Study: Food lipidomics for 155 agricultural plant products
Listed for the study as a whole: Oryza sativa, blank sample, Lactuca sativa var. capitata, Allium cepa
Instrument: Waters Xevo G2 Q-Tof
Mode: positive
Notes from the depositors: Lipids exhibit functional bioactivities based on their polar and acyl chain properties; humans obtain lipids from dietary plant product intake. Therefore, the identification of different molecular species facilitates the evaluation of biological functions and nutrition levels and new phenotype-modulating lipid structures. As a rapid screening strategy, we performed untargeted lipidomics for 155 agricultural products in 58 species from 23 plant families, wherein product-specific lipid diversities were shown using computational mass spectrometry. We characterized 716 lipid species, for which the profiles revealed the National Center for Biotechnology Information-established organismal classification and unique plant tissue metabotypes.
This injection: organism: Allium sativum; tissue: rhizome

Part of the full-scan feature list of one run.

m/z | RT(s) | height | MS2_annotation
170.1286 | 119 | 1.1e3 |
522.3552 | 121 | 1.6e3 |
190.9549 | 125 | 1.1e3 |
566.3809 | 130 | 1.8e5 |
352.3198 | 130 | 9.5e2 |
588.3605 | 131 | 1.2e3 |
184.0728 | 131 | 1.1e3 |
263.2369 | 136 | 1.8e3 |
315.2531 | 137 | 3.0e4 |
241.1798 | 137 | 3.5e3 |
355.2848 | 137 | 1.2e3 |
301.2372 | 138 | 3.4e3 |
259.1914 | 138 | 3.4e3 |
256.2640 | 143 | 1.9e3 |
147.9323 | 143 | 9.7e2 |
580.3972 | 144 | 1.1e3 |
282.2773 | 148 | 1.0e3 |
149.9315 | 149 | 1.0e3 |
600.4183 | 150 | 2.6e3 |
282.2786 | 150 | 3.4e3 |
282.2787 | 155 | 2.1e3 |
566.3808 | 156 | 1.8e3 |
170.1293 | 156 | 1.1e3 |
149.9294 | 158 | 1.1e3 |
169.1301 | 159 | 1.0e3 |
282.2200 | 160 | 1.6e3 |
566.3773 | 161 | 1.1e3 |
228.1947 | 162 | 2.3e3 |
566.3838 | 165 | 1.2e3 |
188.9590 | 167 | 9.7e2 |
147.9288 | 167 | 1.0e3 |
171.1487 | 170 | 1.1e3 |
228.1965 | 171 | 2.2e3 |
284.2935 | 172 | 3.4e3 |
149.0193 | 176 | 1.0e3 |
391.2833 | 187 | 2.9e4 |
149.0229 | 187 | 7.1e3 |
167.0335 | 187 | 5.1e3 |
279.1595 | 187 | 4.7e3 |
450.3553 | 187 | 2.8e3 |
413.2666 | 187 | 2.5e3 |
209.0813 | 187 | 2.2e3 |
436.3430 | 187 | 1.4e3 |
371.3158 | 191 | 3.0e3 |
585.4132 | 195 | 1.0e3 |
338.3342 | 196 | 1.3e3 |
383.3653 | 197 | 1.6e3 |
338.3407 | 200 | 3.0e4 |
321.3137 | 200 | 1.4e3 |
397.3823 | 204 | 1.5e4 |
594.4727 | 204 | 7.6e3 |
1175.8814 | 204 | 1.9e3 |
339.3433 | 205 | 1.4e3 |
599.4296 | 205 | 3.2e3 |
687.5289 | 207 | 1.1e3 |
668.5117 | 207 | 1.5e3 |
686.5181 | 208 | 2.1e3 |
568.4309 | 208 | 1.4e3 |
419.3152 | 209 | 1.8e3 |
740.5220 | 209 | 4.1e3 |
188.9582 | 209 | 1.2e3 |
149.0259 | 209 | 1.0e3 |
337.2768 | 209 | 9.6e2 |
149.9323 | 210 | 9.4e2 |
959.5750 | 211 | 7.1e3 |
968.6293 | 211 | 1.2e3 |
954.6190 | 212 | 1.8e4 |
833.5188 | 212 | 3.7e3 |
850.5446 | 212 | 3.7e3 |
573.4896 | 213 | 3.1e3 |
860.5466 | 214 | 1.6e3 |
859.5327 | 214 | 2.8e3 |
599.5000 | 214 | 2.1e3 |
876.5630 | 215 | 3.6e3 |
860.5335 | 215 | 1.7e3 |
599.5064 | 215 | 2.0e3 |
873.5625 | 215 | 1.7e3 |
338.3448 | 215 | 1.0e3 |
778.5384 | 217 | 4.4e3 |
700.5375 | 217 | 2.5e3 |
682.5260 | 217 | 1.6e3 |
338.3406 | 217 | 1.5e3 |
762.5276 | 218 | 2.7e3 |
779.5432 | 218 | 2.5e3 |
873.5841 | 218 | 1.0e3 |
573.4858 | 218 | 3.0e3 |
745.5037 | 218 | 1.9e3 |
788.5450 | 220 | 1.8e3 |
857.5133 | 221 | 1.0e3 |
599.5031 | 221 | 1.6e3 |
771.5181 | 221 | 1.6e3 |
726.5040 | 221 | 1.3e3 |
857.5312 | 221 | 1.1e3 |
956.6328 | 222 | 4.9e4 |
835.5343 | 222 | 4.4e4 |
852.5613 | 222 | 4.2e4 | PI 34:2, C43H79O13P [M+NH4]+
575.5038 | 222 | 4.1e4 |
961.5897 | 222 | 3.3e3 |
615.4956 | 222 | 2.7e3 |
783.5338 | 222 | 2.5e3 |
799.5602 | 222 | 1.1e3 |
754.5388 | 224 | 1.1e3 |
714.5511 | 227 | 3.4e4 |
792.5616 | 227 | 3.2e4 |
696.5414 | 227 | 1.5e4 | C40H73NO8 [M+H]+
552.4982 | 227 | 2.9e3 |
806.5643 | 227 | 2.1e3 |
780.5537 | 228 | 1.2e5 | PC 36:5, C44H78NO8P [M+H]+
764.5436 | 228 | 2.3e4 | PG 34:2, C40H75O10P [M+NH4]+
747.5167 | 228 | 1.7e4 | C40H75O10P [M+H]+
427.3782 | 228 | 7.2e3 |
739.5320 | 228 | 1.6e3 |
838.6061 | 228 | 1.4e3 |
738.5079 | 231 | 8.3e3 |
742.5461 | 231 | 2.1e3 |
760.5159 | 231 | 1.3e3 |
743.5338 | 231 | 1.1e3 |
932.6334 | 232 | 1.2e4 |
937.5940 | 232 | 4.8e3 |
591.5019 | 232 | 1.5e3 |
775.5531 | 232 | 1.3e3 |
599.5003 | 232 | 1.2e3 |
429.3744 | 233 | 1.0e4 |
768.5610 | 233 | 2.8e3 |
866.5815 | 233 | 1.7e3 |
730.5402 | 233 | 1.6e3 |
429.3716 | 234 | 1.1e4 |
958.6510 | 234 | 1.1e4 |
963.6087 | 235 | 3.9e3 |
837.5451 | 236 | 1.4e3 |
778.5473 | 237 | 1.0e3 |
814.6072 | 237 | 9.8e2 |
756.5531 | 239 | 6.2e4 | PC 34:3, C42H78NO8P [M+H]+
794.5777 | 239 | 3.0e4 |
714.5056 | 239 | 1.1e4 | PE 34:3, C39H72NO8P [M+H]+
759.5604 | 239 | 2.0e3 |
804.5553 | 239 | 2.0e3 |
782.5670 | 241 | 6.6e5 |
1565.1322 | 241 | 1.3e4 |
744.5517 | 241 | 1.2e4 |
1523.0859 | 241 | 9.3e3 |
702.5030 | 241 | 3.8e3 |
1470.0652 | 241 | 1.4e3 |
1497.0658 | 241 | 1.2e3 |
1540.1093 | 241 | 9.6e2 |
842.6333 | 241 | 9.5e2 |
740.5205 | 243 | 8.6e4 | PE 36:4, C41H74NO8P [M+H]+
840.6193 | 243 | 5.2e3 |
704.5228 | 243 | 3.7e3 |
782.4241 | 243 | 2.3e3 |
732.5515 | 246 | 4.0e3 |
782.4031 | 246 | 1.2e3 |
960.6608 | 247 | 1.4e3 |
770.5670 | 248 | 4.1e3 |
772.5540 | 248 | 9.7e2 |
781.5487 | 248 | 3.1e3 |
1540.1367 | 249 | 3.3e3 |
758.5653 | 251 | 7.4e5 | C42H80NO8P [M+H]+
716.5195 | 251 | 1.8e5 | PE 34:2, C39H74NO8P [M+H]+
1474.0844 | 251 | 2.0e4 |
1516.1319 | 251 | 1.9e4 |
1432.0368 | 251 | 1.4e4 |
816.6201 | 251 | 4.9e3 |
575.5000 | 251 | 4.4e3 |
1477.0861 | 251 | 3.1e3 |
758.8648 | 251 | 1.6e3 |
796.5927 | 254 | 8.2e3 |
787.5837 | 256 | 3.4e3 |
1500.0955 | 256 | 1.8e3 |
1502.0938 | 256 | 1.0e3 |
784.5808 | 257 | 1.3e5 |
742.5340 | 257 | 1.3e4 | PE 36:3, C41H76NO8P [M+H]+
746.5676 | 257 | 2.2e3 |
842.6389 | 257 | 1.5e3 |
630.5079 | 259 | 3.2e3 |
747.5620 | 259 | 1.7e3 |
430.3767 | 262 | 5.1e3 |
429.3721 | 263 | 3.4e3 |
810.5971 | 264 | 5.1e3 |
730.5359 | 264 | 3.4e3 |
731.5303 | 264 | 1.6e3 |
781.5593 | 264 | 1.1e3 |
772.5834 | 266 | 2.0e4 | C43H83NO8P+
798.6035 | 268 | 2.4e3 |
780.5592 | 268 | 1.5e3 |
718.5373 | 269 | 7.8e3 |
719.5574 | 269 | 1.7e3 |
760.5825 | 270 | 5.5e4 | PC 34:1, C42H82NO8P [M+H]+
646.5411 | 273 | 1.7e3 |
632.5234 | 274 | 2.5e4 | C39H70NO5+
674.5685 | 274 | 3.3e3 |
637.4790 | 274 | 3.2e3 |
615.4988 | 274 | 2.4e3 |
673.5493 | 274 | 1.2e3 |
744.5578 | 275 | 1.6e3 |
391.2824 | 276 | 1.3e3 |
786.6000 | 278 | 1.4e4 | PC 36:2, C44H84NO8P [M+H]+
597.4933 | 278 | 1.0e3 |
537.5342 | 281 | 1.4e4 |
774.6086 | 282 | 9.5e2 |
